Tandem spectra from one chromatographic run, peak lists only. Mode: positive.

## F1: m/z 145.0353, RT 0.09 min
<Mz>84.9598 97.0078 121.9660 122.0193</Mz>
<height>0.20 0.06 0.11 1.00</height>

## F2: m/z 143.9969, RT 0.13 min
<Mz>78.9973 84.9379 84.9598 97.0077 102.0130 102.9702 120.0236 120.9810 121.9664 122.0192</Mz>
<height>0.02 0.02 1.00 0.13 0.02 0.17 0.37 0.02 0.07 0.51</height>

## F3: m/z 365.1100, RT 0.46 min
<Mz>51.0398 62.0737 70.0655 72.0809 84.0809 151.0886 152.8600 168.0646 203.0520 237.7648 256.2311</Mz>
<height>0.37 0.36 0.59 0.43 1.00 0.44 0.38 0.43 0.69 0.42 0.42</height>

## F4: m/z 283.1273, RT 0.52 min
<Mz>55.0549 70.0654 84.0808 101.0602 182.0806 182.1177 195.1119 214.0972 239.1006 283.1279</Mz>
<height>0.04 0.07 0.08 0.14 0.06 0.06 0.06 0.04 0.06 1.00</height>

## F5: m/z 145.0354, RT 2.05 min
<Mz>84.9598 97.0075 121.9661 122.0192</Mz>
<height>0.13 0.08 0.13 1.00</height>

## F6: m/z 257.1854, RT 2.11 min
<Mz>114.9554 140.0680 178.2290 257.1853</Mz>
<height>0.04 0.42 0.05 1.00</height>

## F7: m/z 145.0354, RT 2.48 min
<Mz>62.9295 78.9974 84.9598 97.0077 104.0085 121.9661 122.0192</Mz>
<height>0.04 0.03 0.08 0.07 0.03 0.17 1.00</height>

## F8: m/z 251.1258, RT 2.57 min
<Mz>63.9367 84.0408 86.8933 148.9081 179.2328 186.0056 224.9292 251.1250</Mz>
<height>0.06 0.06 0.06 0.07 0.06 0.07 0.07 1.00</height>

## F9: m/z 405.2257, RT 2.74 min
<Mz>62.9565 88.9656 172.8591 173.8382 179.0350 189.8554 387.2134 405.2279</Mz>
<height>0.05 0.06 0.06 0.06 0.06 0.07 0.10 1.00</height>

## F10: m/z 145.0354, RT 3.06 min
<Mz>62.9297 78.9975 84.9598 97.0075 103.9559 104.0088 121.9661 122.0192</Mz>
<height>0.04 0.03 0.10 0.07 0.03 0.03 0.22 1.00</height>

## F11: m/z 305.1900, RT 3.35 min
<Mz>95.0855 120.0803 124.0756 138.0913 166.0864 180.1019 181.1053 188.1856 199.0390 245.1647</Mz>
<height>0.04 0.03 0.04 0.12 0.16 1.00 0.04 0.02 0.02 0.09</height>

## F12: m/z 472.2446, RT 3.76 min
<Mz>91.0924 128.1725 142.9898 168.0656 180.1018 181.1052 184.0265 204.8788 211.1504 224.9565 225.0208 303.1703 347.1615 417.9588 425.3644</Mz>
<height>0.03 0.03 0.03 0.04 1.00 0.04 0.03 0.03 0.03 0.03 0.03 0.33 0.21 0.03 0.03</height>

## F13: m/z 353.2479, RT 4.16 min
<Mz>81.0704 95.0858 119.0863 123.0808 143.0863 145.1013 157.1020 159.1165 169.1017 185.1327 191.1970 197.1332 199.1498 211.1492 243.1386 271.1710 291.9085 307.2418 335.2372 353.2504</Mz>
<height>0.18 0.06 0.07 0.05 0.07 0.04 0.06 0.05 0.05 0.06 0.04 0.09 0.04 0.06 0.08 0.06 0.04 0.04 0.22 1.00</height>

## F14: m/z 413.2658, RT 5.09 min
<Mz>373.2352 413.2664</Mz>
<height>0.12 1.00</height>

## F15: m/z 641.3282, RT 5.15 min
<Mz>212.0658 224.0659 225.0700 315.1682 337.1499 338.1541 349.1497</Mz>
<height>0.38 1.00 0.07 0.19 0.56 0.03 0.10</height>

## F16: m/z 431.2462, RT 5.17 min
<Mz>75.9565 212.0651 395.2246 413.2349</Mz>
<height>0.79 0.74 0.90 1.00</height>

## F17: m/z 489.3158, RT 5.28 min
<Mz>84.0305 92.0841 94.0971 184.0730 254.2742 285.2554 448.2184 489.3194</Mz>
<height>0.06 0.06 0.06 0.07 0.07 0.07 0.11 1.00</height>

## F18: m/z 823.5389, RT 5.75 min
<Mz>64.9997 99.0791 133.8344 137.0930 190.7911 292.1114 413.2374 414.2411 431.2474 449.2565 662.3376 762.1035</Mz>
<height>0.05 0.06 0.06 0.06 0.06 0.06 0.38 0.08 0.58 1.00 0.07 0.07</height>

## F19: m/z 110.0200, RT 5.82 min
<Mz>67.0546 72.9375 77.9989 81.0699 86.0064 87.0041 88.0044 90.9477 96.0094</Mz>
<height>0.13 0.02 0.14 0.05 0.03 1.00 0.03 0.03 0.08</height>

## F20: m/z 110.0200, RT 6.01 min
<Mz>67.0545 72.9374 77.9989 87.0041 88.0045 90.9477 96.0093</Mz>
<height>0.09 0.03 0.19 1.00 0.03 0.03 0.09</height>

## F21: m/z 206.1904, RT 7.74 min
<Mz>72.9372 80.9479 107.0855 113.9638 114.9664 115.9641 116.9714 131.9745 133.9746 165.9919 167.8249 184.0014 206.1904</Mz>
<height>0.03 0.03 0.03 0.25 0.06 1.00 0.04 0.05 0.28 0.09 0.03 0.13 0.81</height>

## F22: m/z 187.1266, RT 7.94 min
<Mz>59.9081 61.9162 83.0859 88.0217 122.9645 187.1233</Mz>
<height>0.05 0.05 0.06 0.48 0.48 1.00</height>

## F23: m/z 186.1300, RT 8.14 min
<Mz>88.0216 103.9554 119.9053 120.9648 121.9662 122.9648 145.9809 170.0603 186.1280</Mz>
<height>0.09 0.05 0.06 0.09 0.32 0.29 0.05 0.05 1.00</height>

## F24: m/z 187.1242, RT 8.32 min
<Mz>58.0116 70.0165 88.0217 107.1328 122.9647 123.9648 145.9809 169.8179 187.1226</Mz>
<height>0.04 0.04 0.21 0.04 0.25 0.09 0.05 0.04 1.00</height>

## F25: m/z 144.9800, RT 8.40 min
<Mz>62.9295 103.9556 121.9662 144.9822</Mz>
<height>0.20 0.14 1.00 0.04</height>

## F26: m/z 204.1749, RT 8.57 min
<Mz>72.9374 90.9477 112.9668 113.9638 131.9744 154.9902 204.1749</Mz>
<height>0.08 0.03 0.08 1.00 0.36 0.08 0.38</height>

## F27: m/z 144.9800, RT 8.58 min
<Mz>62.9295 103.9556 121.9662 144.9823</Mz>
<height>0.19 0.13 1.00 0.04</height>

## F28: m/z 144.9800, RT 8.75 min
<Mz>62.9294 103.9556 121.9661 144.9821</Mz>
<height>0.20 0.13 1.00 0.04</height>

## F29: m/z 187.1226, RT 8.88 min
<Mz>86.0180 88.0216 93.0084 122.9647 123.9641 135.8707 144.0816 145.9802 187.1223</Mz>
<height>0.02 0.23 0.03 0.25 0.03 0.03 0.03 0.06 1.00</height>

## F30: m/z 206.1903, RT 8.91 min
<Mz>80.9479 113.9636 114.9651 115.9641 116.0529 116.9716 131.9741 133.9746 134.0964 165.9911 184.0011 206.1904</Mz>
<height>0.03 0.11 0.04 0.67 0.04 0.04 0.05 0.16 0.01 0.05 0.07 1.00</height>

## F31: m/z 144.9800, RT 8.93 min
<Mz>62.9295 103.9556 121.9662 144.9821</Mz>
<height>0.19 0.13 1.00 0.04</height>

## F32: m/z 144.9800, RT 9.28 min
<Mz>62.9295 103.9556 121.9661 144.9821</Mz>
<height>0.21 0.14 1.00 0.04</height>

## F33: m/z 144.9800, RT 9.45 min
<Mz>62.9294 103.9556 121.9661 144.9821</Mz>
<height>0.19 0.13 1.00 0.04</height>

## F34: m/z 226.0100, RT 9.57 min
<Mz>91.0546 95.0637 98.8980 111.8629</Mz>
<height>1.00 0.92 0.88 0.92</height>

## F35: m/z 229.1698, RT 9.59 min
<Mz>56.0443 229.1697</Mz>
<height>0.02 1.00</height>

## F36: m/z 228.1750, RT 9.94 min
<Mz>51.4947 53.6603 111.6485 120.6122 130.8814 228.1749</Mz>
<height>0.05 0.05 0.06 0.06 0.05 1.00</height>

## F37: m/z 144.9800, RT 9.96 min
<Mz>62.9295 103.9557 120.9649 121.9661 144.9822</Mz>
<height>0.19 0.12 0.03 1.00 0.04</height>

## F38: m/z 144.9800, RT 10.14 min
<Mz>62.9294 103.9555 120.9648 121.9661 144.9821</Mz>
<height>0.19 0.12 0.03 1.00 0.04</height>

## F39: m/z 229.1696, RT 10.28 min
<Mz>91.9243 122.8824 136.9882 229.1700</Mz>
<height>0.04 0.04 0.04 1.00</height>

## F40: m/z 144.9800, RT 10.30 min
<Mz>62.9294 103.9556 120.9648 121.9661 144.9820</Mz>
<height>0.19 0.15 0.03 1.00 0.03</height>

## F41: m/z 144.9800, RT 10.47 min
<Mz>62.9294 103.9555 120.9647 121.9661 144.9823</Mz>
<height>0.20 0.13 0.02 1.00 0.04</height>

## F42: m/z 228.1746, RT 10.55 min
<Mz>66.0020 117.1043 122.1375 142.0378 169.9435 228.1747</Mz>
<height>0.05 0.07 0.06 0.06 0.06 1.00</height>

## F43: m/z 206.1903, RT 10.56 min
<Mz>104.0208 115.9640 121.0896 133.9746 134.0962 148.1124 156.9911 164.1429 165.9911 184.0018 206.1905</Mz>
<height>0.01 0.27 0.01 0.07 0.01 0.01 0.01 0.02 0.02 0.04 1.00</height>

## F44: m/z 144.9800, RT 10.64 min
<Mz>62.9294 103.9556 121.9661 144.9822</Mz>
<height>0.19 0.14 1.00 0.04</height>

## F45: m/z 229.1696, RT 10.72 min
<Mz>66.0774 78.0656 134.9722 142.1759 152.0083 153.8479 165.9684 214.1589 229.1697</Mz>
<height>0.03 0.03 0.04 0.03 0.04 0.04 0.03 0.04 1.00</height>

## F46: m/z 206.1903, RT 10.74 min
<Mz>51.0093 73.9517 75.0317 80.1141 115.9641 133.9747 134.0963 135.1037 156.9910 165.9907 184.0015 206.1904</Mz>
<height>0.01 0.01 0.01 0.01 0.24 0.08 0.01 0.01 0.01 0.01 0.03 1.00</height>

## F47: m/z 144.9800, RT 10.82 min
<Mz>62.9294 103.9555 121.9661 144.9822</Mz>
<height>0.18 0.13 1.00 0.04</height>

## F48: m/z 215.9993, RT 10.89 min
<Mz>60.0800 87.9769 173.9883</Mz>
<height>0.08 1.00 0.55</height>

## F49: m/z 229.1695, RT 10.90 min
<Mz>63.8799 121.4680 229.1695</Mz>
<height>0.03 0.05 1.00</height>

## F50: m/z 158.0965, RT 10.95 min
<Mz>61.9020 90.9766 102.0910 117.9596 144.0359 158.0965</Mz>
<height>0.01 0.23 0.06 0.03 0.02 1.00</height>

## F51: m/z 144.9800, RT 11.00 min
<Mz>62.9295 103.9555 121.9661 144.9823</Mz>
<height>0.18 0.14 1.00 0.04</height>

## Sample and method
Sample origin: Rattus
Acquired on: Q Exactive
Preparation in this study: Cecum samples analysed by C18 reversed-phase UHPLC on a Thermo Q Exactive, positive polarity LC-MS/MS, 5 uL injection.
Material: cecum
Method: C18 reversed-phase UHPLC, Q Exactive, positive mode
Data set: SEED - Rat Cecum
Tags: SEED, CMI, rat, cecum
MassIVE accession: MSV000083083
